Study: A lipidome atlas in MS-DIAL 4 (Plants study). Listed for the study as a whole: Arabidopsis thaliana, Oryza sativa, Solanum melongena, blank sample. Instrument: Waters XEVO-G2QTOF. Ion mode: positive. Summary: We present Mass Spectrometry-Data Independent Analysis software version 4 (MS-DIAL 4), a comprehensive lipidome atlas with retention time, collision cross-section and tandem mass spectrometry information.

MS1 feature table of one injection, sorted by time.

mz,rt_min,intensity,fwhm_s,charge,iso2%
199.168,12.07,4.9e2,5,-,-
428.372,12.07,4.6e2,3,-,-
198.163,12.07,3.1e2,4,-,-
193.142,12.07,2.9e2,7,-,-
444.407,12.07,2.9e2,1,-,-
449.337,12.07,8.1e2,2,-,-
393.292,12.07,4.7e2,4,-,-
871.575,12.08,9.9e2,13,1,-
228.199,12.08,4.9e2,3,-,-
149.934,12.08,8.4e2,2,-,-
971.936,12.08,4.1e2,1,-,-
103.112,12.08,6.2e2,17,-,-
960.950,12.08,3.2e2,2,-,-
413.273,12.09,7.8e2,3,-,-
139.043,12.09,5.4e2,1,-,-
987.799,12.09,3.7e2,2,-,-
419.315,12.09,5.1e2,2,-,-
219.174,12.09,4.6e2,3,-,-
996.968,12.09,4.3e2,3,-,-
199.179,12.09,4.1e2,3,-,-
118.086,12.09,3.9e2,3,-,-
990.968,12.09,3.7e2,4,-,-
1009.790,12.09,3.1e2,1,-,-
450.366,12.10,5.6e2,4,-,-
393.283,12.10,5.3e2,3,-,-
951.877,12.10,4.1e2,1,-,-
690.505,12.10,4.0e2,5,-,-
1388.276,12.10,3.4e2,2,-,-
975.969,12.10,3.3e2,3,-,-
149.931,12.10,1.3e3,10,-,-
962.953,12.10,4.7e2,5,-,-
961.915,12.10,4.2e2,2,-,-
139.124,12.10,4.1e2,5,-,-
1037.814,12.10,3.7e2,2,-,-
996.935,12.10,3.0e2,3,-,-
142.121,12.10,2.8e2,4,-,-
949.943,12.11,7.7e2,2,-,-
338.342,12.11,5.1e2,2,-,-
371.311,12.11,4.9e2,4,1,-
478.355,12.11,4.6e2,1,-,-
951.890,12.11,4.2e2,3,-,-
450.358,12.11,8.0e2,3,-,-
1063.022,12.11,4.0e2,1,-,-
329.006,12.11,3.9e2,2,-,-
158.150,12.11,3.0e2,2,-,-
187.129,12.12,5.5e2,2,-,-
1035.791,12.12,5.0e2,1,-,-
139.122,12.12,3.4e2,2,-,-
1017.974,12.12,3.1e2,2,-,-
107.967,12.12,2.9e2,3,-,-
948.939,12.12,2.6e3,6,-,-
987.954,12.12,1.2e3,3,-,-
970.925,12.12,8.3e2,5,-,-
1388.319,12.12,3.6e2,2,-,-
169.123,12.12,3.4e2,2,-,-
228.196,12.12,3.0e2,2,-,-
205.084,12.12,2.8e2,3,-,-
413.258,12.12,6.3e2,2,-,-
996.954,12.12,4.2e2,2,1,-
128.107,12.12,4.0e2,5,-,-
1063.007,12.12,3.9e2,5,-,-
921.916,12.13,1.8e3,7,1,-
714.513,12.13,4.7e2,4,-,-
198.161,12.13,3.7e2,2,-,-
1036.810,12.13,3.2e2,4,-,-
712.491,12.14,4.1e2,2,-,-
989.993,12.14,3.9e2,6,-,-
712.511,12.14,3.7e2,3,-,-
972.924,12.14,3.6e2,2,-,-
199.172,12.14,3.6e2,3,-,-
987.959,12.14,1.2e3,4,-,-
391.234,12.14,3.5e2,2,-,-
251.185,12.15,1.3e3,5,-,-
962.936,12.15,3.2e2,2,-,-
111.094,12.15,8.0e2,2,-,-
951.879,12.15,4.1e2,5,-,-
1388.261,12.15,3.9e2,2,-,-
414.264,12.15,2.8e2,4,-,-
961.949,12.16,5.3e2,2,-,-
125.108,12.16,4.9e2,5,-,-
996.938,12.16,4.8e2,2,-,-
974.960,12.16,3.1e2,3,-,-
1037.787,12.16,3.1e2,2,-,-
419.316,12.16,5.5e2,4,-,-
1035.791,12.16,3.4e2,4,-,-
309.232,12.16,3.0e2,4,-,-
922.936,12.16,6.3e2,1,-,-
479.346,12.16,4.8e2,1,-,-
872.584,12.16,4.7e2,4,-,-
102.092,12.16,3.4e2,3,-,-
279.160,12.17,1.1e3,5,-,-
970.957,12.17,6.3e2,2,-,-
139.122,12.17,5.4e2,3,-,-
436.345,12.17,4.1e2,4,-,-
428.384,12.17,3.7e2,2,-,-
989.976,12.17,3.1e2,1,-,-
169.138,12.18,6.0e2,3,-,-
988.946,12.19,6.1e2,3,-,-
195.123,12.19,5.4e2,6,-,-
338.346,12.19,4.6e2,1,-,-
444.406,12.19,3.3e2,1,-,-
536.422,12.19,4.8e2,1,-,-
1096.037,12.19,4.7e2,2,-,-
1389.287,12.19,3.2e2,3,-,-
241.205,12.19,3.2e2,4,-,-
190.959,12.20,9.4e2,4,-,-
537.448,12.20,3.2e2,3,-,-
130.053,12.20,2.8e2,2,-,-
188.958,12.20,1.4e3,13,-,-
712.480,12.20,5.2e2,5,-,-
872.555,12.20,4.1e2,6,-,-
419.310,12.21,6.8e2,5,-,-
418.229,12.21,3.8e2,2,-,-
158.156,12.21,3.6e2,3,-,-
118.090,12.21,3.3e2,2,-,-
116.109,12.21,2.9e2,3,-,-
193.144,12.21,3.7e2,10,-,-
1388.283,12.21,3.7e2,4,-,-
114.096,12.21,3.5e2,4,-,-
537.438,12.21,3.0e2,2,-,-
893.547,12.22,2.9e2,6,-,-
151.101,12.22,5.1e2,2,-,-
234.057,12.22,4.0e2,2,-,-
450.337,12.22,3.7e2,3,-,-
115.091,12.22,3.0e2,2,-,-
157.136,12.22,2.8e2,1,-,-
293.201,12.22,2.8e2,2,-,-
251.188,12.22,8.7e2,3,-,-
714.514,12.22,5.5e2,3,-,-
1387.274,12.22,3.3e2,2,-,-
970.934,12.23,4.9e2,2,-,-
156.137,12.23,4.2e2,2,-,-
128.109,12.23,4.2e2,6,-,-
153.131,12.23,3.6e2,2,-,-
111.097,12.23,5.7e2,2,-,-
338.337,12.23,3.8e2,2,-,-
1389.296,12.23,3.6e2,1,-,-
198.158,12.23,3.5e2,2,-,-
125.108,12.24,5.2e2,2,-,-
536.429,12.24,4.4e2,2,-,-
391.216,12.24,3.3e2,1,-,-
449.339,12.24,8.4e2,11,-,-
371.321,12.24,4.0e2,6,-,-
213.146,12.24,3.4e2,2,-,-
429.244,12.24,2.9e2,2,-,-
921.900,12.25,4.6e2,3,-,-
871.558,12.25,7.8e2,3,-,-
712.502,12.25,7.2e2,2,-,-
139.121,12.25,4.9e2,2,-,-
293.192,12.25,2.9e2,2,-,-
418.257,12.25,2.9e2,2,-,-
971.925,12.26,5.3e2,1,-,-
907.515,12.26,3.9e2,2,-,-
444.402,12.26,3.0e2,3,-,-
1095.045,12.26,3.3e2,5,-,-
1073.008,12.26,2.9e2,2,-,-
171.151,12.26,1.0e3,8,-,-
413.268,12.26,5.9e2,3,-,-
987.792,12.27,4.8e2,2,-,-
156.113,12.27,4.5e2,1,-,-
450.330,12.27,3.9e2,3,-,-
371.314,12.27,3.6e2,2,-,-
171.136,12.27,9.5e2,2,-,-
167.031,12.27,8.2e2,2,-,-
279.162,12.28,9.8e2,3,-,-
871.575,12.28,8.7e2,3,-,-
947.917,12.28,3.6e2,2,-,-
142.126,12.28,3.2e2,3,-,-
139.125,12.28,6.2e2,2,-,-
199.171,12.28,4.7e2,2,-,-
280.164,12.28,3.7e2,2,-,-
714.487,12.28,3.4e2,3,-,-
158.154,12.28,3.4e2,3,-,-
714.527,12.29,2.9e2,3,-,-
691.503,12.29,2.9e2,1,-,-
450.354,12.29,6.7e2,5,1,-
893.543,12.29,4.3e2,1,-,-
872.566,12.29,3.7e2,1,-,-
428.371,12.29,3.3e2,2,-,-
129.068,12.30,3.9e2,2,-,-
251.185,12.30,1.1e3,11,-,-
1388.283,12.30,3.6e2,3,-,-
485.430,12.30,3.5e2,2,-,-
228.193,12.30,6.0e2,3,-,-
486.439,12.31,4.4e2,1,-,-
450.364,12.31,4.0e2,1,-,-
228.204,12.31,3.5e2,1,-,-
182.189,12.31,3.3e2,4,-,-
116.107,12.31,2.8e2,3,-,-
213.149,12.31,2.8e2,4,-,-
986.766,12.31,2.8e2,2,-,-
195.124,12.31,5.6e2,5,-,-
393.294,12.32,3.8e2,3,-,-
151.095,12.32,7.6e2,5,-,-
872.581,12.32,5.9e2,1,-,-
413.272,12.32,5.4e2,3,-,-
391.229,12.32,4.2e2,2,-,-
1095.057,12.33,5.2e2,1,-,-
169.134,12.33,2.9e2,3,-,-
536.433,12.33,5.9e2,3,-,-
139.043,12.33,4.8e2,6,-,-
436.344,12.33,4.3e2,3,-,-
131.036,12.33,2.9e2,3,-,-
418.248,12.34,7.8e2,2,-,-
338.341,12.34,5.6e2,3,-,-
712.487,12.34,5.3e2,2,-,-
228.196,12.34,4.0e2,2,-,-
1127.852,12.34,3.7e2,2,-,-
167.035,12.35,5.7e2,9,-,-
1079.005,12.35,4.1e2,3,-,-
156.113,12.35,3.5e2,8,-,-
688.480,12.35,3.0e2,6,-,-
413.268,12.35,7.3e2,3,-,-
157.133,12.35,6.3e2,1,-,-
102.091,12.35,4.0e2,5,-,-
182.192,12.35,2.9e2,5,-,-
171.131,12.36,4.3e2,2,-,-
986.787,12.36,3.1e2,2,-,-
199.172,12.36,8.4e2,2,-,-
449.334,12.36,6.7e2,2,-,-
868.873,12.36,5.9e2,1,-,-
690.502,12.36,4.1e2,2,-,-
872.582,12.37,5.0e2,3,-,-
251.168,12.37,3.9e2,2,-,-
107.968,12.37,3.0e2,1,-,-
714.503,12.37,4.4e2,2,-,-
173.082,12.37,4.3e2,2,-,-
111.092,12.37,1.6e3,3,-,-
427.380,12.37,1.4e3,5,-,-
103.112,12.37,6.6e2,11,-,-
997.924,12.37,3.8e2,2,-,-
195.128,12.37,3.8e2,3,-,-
588.445,12.37,3.6e2,1,-,-
420.324,12.37,3.0e2,3,-,-
1079.022,12.38,3.7e2,4,-,-
139.119,12.38,3.0e2,1,-,-
392.287,12.38,2.0e3,23,-,-
190.959,12.38,1.7e3,10,-,-
371.315,12.38,5.0e2,2,-,-
142.939,12.38,2.9e2,3,-,-
209.079,12.39,2.9e2,3,-,-
1015.903,12.39,2.8e2,1,-,-
121.123,12.40,1.5e3,26,-,-
961.955,12.40,4.6e2,5,-,-
164.922,12.40,3.0e2,2,-,-
214.092,12.40,2.8e2,2,-,-
1036.975,12.40,1.7e3,8,1,-
1053.996,12.40,6.4e2,4,-,-
187.124,12.40,3.6e2,5,-,-
1100.830,12.40,2.9e2,2,-,-
1012.973,12.41,1.5e3,5,-,-
987.798,12.41,5.4e2,3,-,-
1388.264,12.41,4.7e2,3,-,-
1297.197,12.41,4.5e2,2,-,-
1099.861,12.41,3.8e2,2,-,-
961.939,12.41,9.4e2,3,-,-
960.941,12.41,9.3e2,5,-,-
419.317,12.41,4.3e2,2,-,-
1052.991,12.41,5.8e2,5,-,-
149.932,12.42,1.6e3,10,-,-
986.961,12.42,7.9e2,3,1,-
690.505,12.42,5.4e2,2,-,-
130.160,12.42,3.1e2,2,-,-
195.122,12.42,4.1e2,1,-,-
327.079,12.42,3.9e2,8,-,-
118.087,12.42,3.1e2,5,-,-
182.188,12.42,2.8e2,2,-,-
996.952,12.43,6.4e2,4,-,-
193.144,12.43,2.8e2,3,-,-
139.125,12.43,4.2e2,3,-,-
413.262,12.44,6.7e2,6,-,-
712.487,12.44,4.3e2,3,-,-
428.380,12.44,4.3e2,4,-,-
142.124,12.44,3.4e2,6,-,-
1013.976,12.44,3.3e2,2,1,-
1053.011,12.44,5.8e2,3,-,-
997.945,12.44,5.6e2,7,1,-
960.938,12.44,5.2e2,3,-,-
714.505,12.44,4.1e2,2,-,-
393.293,12.44,3.5e2,3,-,-
128.106,12.45,5.4e2,2,-,-
1039.999,12.45,2.9e2,4,-,-
972.947,12.45,3.4e2,3,-,-
987.790,12.45,5.6e2,5,-,-
228.196,12.45,5.2e2,2,-,-
198.161,12.46,4.8e2,2,-,-
338.346,12.46,3.5e2,2,-,-
193.147,12.46,3.4e2,4,-,-
427.375,12.46,1.5e3,4,-,-
971.933,12.46,9.1e2,7,-,-
444.401,12.46,5.2e2,2,-,-
1052.005,12.46,4.7e2,3,-,-
205.089,12.46,3.4e2,4,-,-
251.193,12.47,5.1e2,3,-,-
199.135,12.47,3.1e2,2,-,-
996.938,12.47,4.7e2,5,-,-
436.340,12.47,3.4e2,2,-,-
102.092,12.47,3.1e2,5,-,-
129.103,12.48,1.3e3,5,-,-
1101.831,12.48,6.2e2,1,-,-
228.201,12.48,4.4e2,1,-,-
195.124,12.48,4.1e2,2,-,-
972.909,12.48,2.9e2,2,-,-
449.338,12.48,8.4e2,3,-,-
139.124,12.48,6.7e2,6,-,-
158.155,12.48,4.0e2,6,-,-
198.165,12.48,2.9e2,3,-,-
171.136,12.49,6.9e2,1,-,-
986.973,12.49,5.5e2,2,1,-
413.268,12.49,6.7e2,7,-,-
717.440,12.49,4.7e2,2,-,-
184.147,12.49,3.4e2,2,-,-
970.937,12.49,1.2e3,3,-,-
113.098,12.49,4.2e2,2,-,-
987.766,12.49,4.1e2,2,-,-
960.956,12.49,3.7e2,2,-,-
182.192,12.49,3.0e2,3,-,-
970.919,12.50,1.2e3,5,-,-
536.430,12.50,7.2e2,4,-,-
338.339,12.50,4.2e2,2,-,-
690.506,12.50,3.2e2,3,-,-
128.107,12.50,3.2e2,2,-,-
171.149,12.50,8.4e2,6,-,-
163.134,12.50,2.8e2,3,-,-
188.958,12.51,1.2e3,12,-,-
436.346,12.51,3.5e2,2,-,-
199.137,12.51,2.8e2,2,-,-
971.917,12.51,6.0e2,3,-,-
199.169,12.51,4.7e2,5,-,-
450.345,12.52,6.6e2,8,-,-
151.093,12.52,5.4e2,3,-,-
338.333,12.52,4.9e2,2,-,-
327.078,12.52,3.9e2,4,-,-
155.112,12.52,3.8e2,2,-,-
871.576,12.52,1.6e3,3,1,-
419.317,12.52,7.8e2,5,-,-
893.536,12.52,6.5e2,2,-,-
157.133,12.52,4.8e2,1,-,-
393.295,12.52,4.7e2,2,-,-
695.458,12.52,4.0e2,2,-,-
714.501,12.53,4.2e2,2,-,-
149.930,12.53,1.2e3,4,-,-
427.379,12.53,1.2e3,6,-,-
1011.954,12.53,9.4e2,3,-,-
114.093,12.54,8.1e2,2,-,-
970.946,12.54,6.2e2,2,-,-
756.536,12.54,3.9e2,3,-,-
241.204,12.54,3.2e2,2,-,-
171.148,12.55,8.7e2,4,-,-
228.194,12.55,5.9e2,3,-,-
205.086,12.55,3.2e2,3,-,-
226.187,12.55,3.2e2,3,-,-
970.926,12.55,5.8e2,3,-,-
167.035,12.55,5.2e2,4,-,-
450.356,12.56,8.2e2,11,-,-
129.107,12.56,6.8e2,3,-,-
111.092,12.57,1.3e3,14,-,-
712.494,12.57,5.2e2,6,-,-
536.436,12.57,5.1e2,2,-,-
1012.968,12.57,3.8e2,5,-,-
338.345,12.57,4.6e2,4,-,-
107.965,12.57,3.5e2,4,-,-
371.315,12.58,6.4e2,8,-,-
102.091,12.58,4.4e2,3,-,-
393.299,12.58,4.4e2,2,-,-
436.350,12.58,3.3e2,3,-,-
381.292,12.58,2.8e2,3,-,-
478.339,12.58,2.8e2,2,-,-
934.932,12.58,4.5e2,2,-,-
187.126,12.58,3.5e2,4,-,-
237.171,12.58,3.0e2,7,-,-
251.187,12.58,8.6e2,3,-,-
151.099,12.58,6.6e2,3,-,-
157.138,12.58,2.9e2,4,-,-
125.109,12.59,5.6e2,15,-,-
199.133,12.59,3.1e2,2,-,-
157.085,12.59,4.4e2,2,-,-
228.197,12.60,6.0e2,4,-,-
199.179,12.60,3.4e2,3,-,-
118.088,12.60,3.1e2,5,-,-
895.545,12.60,3.0e2,2,-,-
909.914,12.60,8.3e2,2,-,-
449.322,12.60,7.3e2,1,-,-
241.205,12.61,4.5e2,3,-,-
428.384,12.61,6.0e2,4,-,-
156.137,12.62,4.8e2,2,-,-
125.106,12.62,4.6e2,3,-,-
198.154,12.62,3.6e2,2,-,-
129.065,12.62,3.5e2,2,-,-
427.376,12.62,9.9e2,5,-,-
690.506,12.62,9.0e2,3,-,-
139.125,12.62,4.8e2,2,-,-
170.111,12.62,4.2e2,2,-,-
280.164,12.62,3.5e2,4,-,-
935.933,12.62,3.3e2,2,-,-
241.197,12.62,3.0e2,2,-,-
871.571,12.63,8.0e2,6,-,-
338.344,12.63,4.3e2,5,-,-
436.335,12.63,3.9e2,2,-,-
713.477,12.63,3.0e2,2,-,-
